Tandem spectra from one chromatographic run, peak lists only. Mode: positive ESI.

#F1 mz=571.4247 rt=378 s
ProductMz;Relative
89.0592;4.9
133.0854;5.4
177.1116;3.3
227.2001;100.0
228.2033;16.5
553.3954;16.8
554.3969;5.1
571.4233;10.7

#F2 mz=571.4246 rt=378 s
ProductMz;Relative
89.0595;4.7
133.0856;6.4
177.1117;4.3
221.1377;2.3
227.1998;100.0
228.2034;14.6
553.3945;22.9
554.3986;7.1
571.4245;15.1

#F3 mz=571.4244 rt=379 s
ProductMz;Relative
89.0592;4.1
133.0855;4.8
177.1120;2.7
227.2001;100.0
228.2037;13.8
553.3939;16.8
554.3981;4.7
571.4235;9.8

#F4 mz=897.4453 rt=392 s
ProductMz;Relative
117.0668;2.7
131.0726;3.4
133.1013;5.0
145.1014;4.1
147.1146;5.8
149.0904;2.7
183.1073;2.4
247.2038;2.4
379.2713;2.4
478.2984;2.9
537.3205;4.6
539.3691;2.4
595.3552;5.0
597.3392;6.4
598.3397;3.5
655.3743;4.5
657.3611;7.3
658.3542;4.5
687.4924;2.6
715.3976;5.5
717.3857;6.1
718.3770;4.4
775.4298;3.2
776.4164;2.6
777.4081;12.1
835.4443;5.4
836.4516;2.7
837.4236;12.6
838.4406;4.4
839.4294;3.6
893.4537;6.3
893.5000;3.9
894.2454;2.7
894.4532;3.1
895.4664;44.2
897.4496;100.0

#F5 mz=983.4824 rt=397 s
ProductMz;Relative
89.0603;4.0
141.0710;4.3
159.1156;3.6
163.1454;4.0
171.1185;4.5
197.1371;5.3
199.1444;5.5
213.1626;4.4
239.1767;3.8
313.2298;3.8
481.3362;4.9
503.3161;5.0
562.3467;3.8
563.3345;6.6
621.3736;4.8
623.3639;4.9
681.3832;3.7
683.3854;11.8
699.4162;3.7
741.4146;5.3
743.4055;9.0
744.4114;4.3
801.4320;6.2
803.4225;5.8
861.4469;4.3
862.4638;4.3
863.4359;5.7
921.4885;7.7
922.4736;4.7
923.4622;10.2
923.5418;6.5
924.4636;7.5
979.4818;7.5
980.5541;5.1
981.5007;55.5
983.4872;100.0

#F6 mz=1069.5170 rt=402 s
ProductMz;Relative
126.0456;2.8
133.0992;5.7
137.0962;4.0
159.1157;3.6
161.1307;3.2
169.0992;3.5
331.2386;2.8
437.2471;3.0
507.3433;3.3
590.3680;3.0
649.3693;5.5
709.4033;7.0
767.4302;4.9
767.5013;5.7
769.4207;6.8
829.4375;6.9
830.4370;5.3
887.4694;3.1
889.4615;6.1
890.4553;7.4
891.4528;3.1
945.4927;2.8
947.4963;5.1
948.4967;2.9
949.4792;8.9
950.4809;3.2
1007.5040;5.0
1009.5046;25.2
1010.4959;8.4
1060.5729;4.5
1065.5438;6.2
1065.6157;3.4
1065.6658;3.1
1066.5504;4.4
1067.5383;44.3
1069.5258;100.0

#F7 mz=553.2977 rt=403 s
ProductMz;Relative
81.0680;3.1
89.0583;7.1
93.0684;3.4
117.0919;3.0
120.9130;3.4
123.1148;3.0
133.0876;7.5
135.1154;4.7
146.0863;4.6
147.1208;5.8
177.1118;5.5
178.1164;3.9
190.1163;3.1
202.1420;6.1
211.2001;3.5
227.1970;4.9
231.2116;14.6
232.1267;4.2
232.2165;4.3
253.2100;4.3
255.2244;4.1
315.2728;3.3
321.2393;6.2
349.2220;3.2
373.2477;3.1
413.2562;4.3
433.2551;9.9
433.6942;2.9
491.2675;4.3
491.3012;6.7
493.2739;19.6
494.2722;8.8
536.3788;5.0
550.3231;10.2
551.3219;28.7
553.3010;100.0

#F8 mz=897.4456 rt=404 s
ProductMz;Relative
155.0134;3.0
172.1195;3.0
177.1163;3.0
201.1594;3.6
227.2007;3.1
237.1668;4.3
245.1450;3.5
291.2308;3.4
335.2852;3.5
336.2841;4.8
455.3111;3.3
477.2921;4.8
535.3466;4.1
537.3188;5.9
540.3793;3.3
595.3611;5.5
597.3389;3.6
656.4132;3.0
657.3285;4.3
657.3827;6.2
715.3907;5.0
715.4266;5.2
717.3804;3.4
777.4135;6.0
833.3636;3.3
835.4362;10.0
836.4604;3.4
837.4243;14.1
838.4189;5.8
839.4294;3.5
868.3994;3.6
893.5149;4.8
894.5195;8.9
894.5783;3.9
895.4637;40.4
897.4492;100.0

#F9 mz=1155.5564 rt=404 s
ProductMz;Relative
87.0486;3.7
137.1350;4.2
169.0811;5.2
225.1652;7.2
230.1628;4.0
344.1872;3.7
367.2344;5.3
386.7614;4.2
399.2207;4.2
433.3260;4.0
687.4371;5.5
724.3445;4.5
733.4128;5.2
795.4210;4.5
853.4643;3.6
854.4818;6.8
855.4271;5.2
855.4778;6.7
856.4658;6.5
915.4600;6.8
975.4756;6.0
975.5464;3.9
1033.5658;4.3
1035.5011;5.6
1037.5385;5.4
1094.5629;6.4
1095.5294;8.6
1096.5316;3.9
1097.5201;5.1
1151.2098;4.1
1151.6125;10.1
1152.5903;10.1
1152.6489;8.4
1152.7416;4.1
1153.5680;42.2
1155.5521;100.0

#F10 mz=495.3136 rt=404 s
ProductMz;Relative
84.0129;10.4
109.1000;9.8
119.0834;15.3
121.0980;9.1
123.1169;14.0
133.1776;8.5
135.1110;10.7
137.1244;8.8
149.1354;10.4
175.0963;8.5
183.1408;9.8
206.1472;8.8
226.1207;16.3
227.1982;8.8
229.0467;13.7
233.2294;22.2
241.0886;10.7
261.1997;10.4
281.1461;8.1
315.2279;28.3
323.2028;8.8
347.2410;14.7
355.7287;14.7
359.1160;8.5
361.3056;10.4
373.2675;22.5
375.2509;47.2
376.2490;29.6
406.2191;10.7
425.8398;10.1
430.7798;12.7
435.2720;100.0
436.2805;42.0
492.2906;10.7
493.3072;41.4
493.3908;13.4

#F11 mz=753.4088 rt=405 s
ProductMz;Relative
85.0629;4.2
89.0601;5.8
118.0775;3.4
133.0860;7.9
145.1000;8.2
157.1203;5.0
161.1302;4.2
177.1140;10.0
215.1647;3.8
285.1570;3.6
369.3094;3.5
393.2699;3.9
453.3090;7.8
457.1603;3.3
513.3270;6.7
514.3317;4.9
571.3566;5.5
573.3373;10.4
574.3487;4.8
613.3510;4.6
632.3947;4.2
633.3624;16.7
634.3591;9.1
635.3663;5.0
691.4022;9.7
693.3797;27.5
694.3927;11.3
695.3901;4.8
749.4442;6.0
750.4208;10.2
750.4844;7.3
751.0990;4.2
751.4244;45.3
751.5223;13.6
751.8201;4.7
753.4020;100.0

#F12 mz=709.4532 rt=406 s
ProductMz;Relative
85.1023;12.5
89.0578;22.6
124.0828;20.9
133.0847;63.5
175.0965;16.6
177.1069;15.5
179.0904;14.2
184.0693;12.5
186.0145;15.2
201.1655;15.2
203.1281;23.6
232.1313;14.2
259.2173;13.9
275.1933;13.2
325.2715;21.6
340.3239;16.6
371.9108;12.8
417.9403;17.9
469.2804;13.5
564.5384;15.5
566.5441;91.9
567.5491;25.7
649.4062;12.5
702.0992;13.9
704.0994;19.3
705.4422;22.0
706.4357;42.6
706.5154;19.3
707.0897;20.3
707.4533;58.1
707.4965;100.0
707.5726;25.7
707.8077;30.7
709.4521;57.4

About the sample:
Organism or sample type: Homo sapiens
MS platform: maXis impact HD
Run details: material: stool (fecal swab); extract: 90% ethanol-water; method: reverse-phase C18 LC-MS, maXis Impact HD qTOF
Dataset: American Gut Phase 1 - Metabolomics
